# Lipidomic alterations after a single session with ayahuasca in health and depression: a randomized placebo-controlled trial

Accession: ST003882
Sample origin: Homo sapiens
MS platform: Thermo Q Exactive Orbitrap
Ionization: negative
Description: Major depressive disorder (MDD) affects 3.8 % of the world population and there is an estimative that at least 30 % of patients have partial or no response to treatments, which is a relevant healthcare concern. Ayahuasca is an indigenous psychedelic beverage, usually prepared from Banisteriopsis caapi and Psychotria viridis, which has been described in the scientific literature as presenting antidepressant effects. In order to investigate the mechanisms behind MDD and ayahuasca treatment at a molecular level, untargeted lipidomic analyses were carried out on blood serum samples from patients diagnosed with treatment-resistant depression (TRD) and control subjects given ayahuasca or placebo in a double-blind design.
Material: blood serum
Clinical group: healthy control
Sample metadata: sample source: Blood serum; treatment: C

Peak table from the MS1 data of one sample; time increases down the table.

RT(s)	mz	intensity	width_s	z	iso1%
46	216.9093	3.1e5	4	-	-
46	230.0166	2.7e5	4	-	-
46	199.0068	2.7e5	5	-	-
46	133.9917	2.6e5	4	-	-
46	174.0407	2.6e5	3	-	-
46	124.0152	2.3e5	3	-	-
46	214.8744	2.2e5	3	-	-
46	273.0981	2.1e5	4	-	-
46	140.9864	2.1e5	5	-	-
46	189.0769	2.1e5	4	-	-
46	281.9734	2.1e5	6	-	-
46	183.0160	1.9e5	5	-	-
46	260.8733	1.9e5	4	-	-
46	133.0142	1.9e5	4	-	-
46	213.0223	1.8e5	4	-	-
46	162.8391	1.8e5	3	-	-
46	144.8696	1.8e5	4	-	-
46	385.1504	1.8e5	4	-	-
46	350.7765	1.8e5	4	-	-
46	567.2084	1.8e5	3	-	-
46	191.0561	1.8e5	6	-	-
46	243.1601	1.7e5	6	-	-
46	792.5314	1.6e5	4	-	-
46	341.0194	1.6e5	3	-	-
46	199.0613	1.6e5	3	-	-
46	135.8947	1.6e5	4	-	-
46	175.0248	1.6e5	4	-	-
46	229.0716	1.6e5	4	-	-
46	219.0876	1.5e5	5	-	-
46	194.9554	1.5e5	4	-	-
46	470.6875	1.5e5	4	-	-
46	259.0823	1.4e5	5	-	-
46	141.0029	1.3e5	4	-	-
46	182.0458	1.3e5	6	-	-
46	436.7460	1.2e5	3	-	-
46	229.1444	1.2e5	12	-	-
46	586.6050	1.2e5	4	-	-
46	112.9993	1.1e5	4	-	-
46	274.8682	1.1e5	3	-	-
46	562.9969	1.1e5	4	-	-
46	215.0561	1.1e5	4	-	-
46	329.1523	1.1e5	4	-	-
46	294.1792	1.1e5	4	-	-
46	408.7351	1.1e5	4	-	-
46	247.1186	1.0e5	6	-	-
46	289.1293	1.0e5	9	-	-
46	296.8118	9.9e4	3	-	-
46	503.0303	9.7e4	6	-	-
46	261.0981	9.2e4	4	-	-
46	247.0822	9.1e4	4	-	-
46	443.2427	9.0e4	6	-	-
46	199.8050	8.8e4	3	-	-
46	312.9083	8.6e4	3	-	-
46	415.1969	8.5e4	5	-	-
46	259.1551	8.1e4	16	-	-
46	259.0282	4.7e5	5	-	-
46	270.7981	4.6e5	5	-	-
46	169.8339	4.6e5	5	-	-
46	132.9543	4.1e5	4	-	-
46	229.0538	4.1e5	4	-	-
46	245.1030	4.0e5	5	-	-
46	147.0299	3.4e5	6	-	-
46	241.1192	3.4e5	3	-	-
46	215.0924	3.2e5	7	-	-
46	201.0769	2.9e5	6	-	-
46	259.1187	2.8e5	4	-	-
46	117.0194	2.8e5	6	-	-
46	187.0612	2.7e5	6	-	-
46	294.8149	2.7e5	5	-	-
46	351.1214	2.7e5	4	-	-
46	227.0926	2.6e5	4	-	-
46	203.0926	2.5e5	5	-	-
46	352.7732	2.5e5	5	-	-
46	231.0873	2.5e5	5	-	-
46	210.8422	2.4e5	4	-	-
46	207.0122	2.3e5	6	-	-
46	178.0510	2.3e5	4	-	-
46	154.8808	2.2e5	4	-	-
46	257.1031	2.1e5	6	-	-
46	273.1344	2.1e5	6	-	-
46	208.8454	2.0e5	4	-	-
46	171.8317	1.9e5	4	-	-
46	177.0405	1.9e5	5	-	-
46	159.0297	1.9e5	4	-	-
46	217.0717	1.9e5	4	-	-
46	175.0611	1.9e5	4	-	-
46	217.1081	1.8e5	7	-	-
46	272.7950	1.8e5	4	-	-
46	335.0493	1.7e5	4	-	-
46	157.0505	1.7e5	7	-	-
46	229.1080	1.7e5	5	-	-
46	227.1290	1.6e5	6	-	-
46	143.0349	1.6e5	6	-	-
46	224.9797	1.6e5	5	-	-
46	203.0563	1.6e5	4	-	-
46	287.1138	1.5e5	6	-	-
46	204.9942	1.5e5	4	-	-
46	410.7317	1.4e5	4	-	-
46	354.7705	1.4e5	4	-	-
46	323.0214	1.4e5	5	-	-
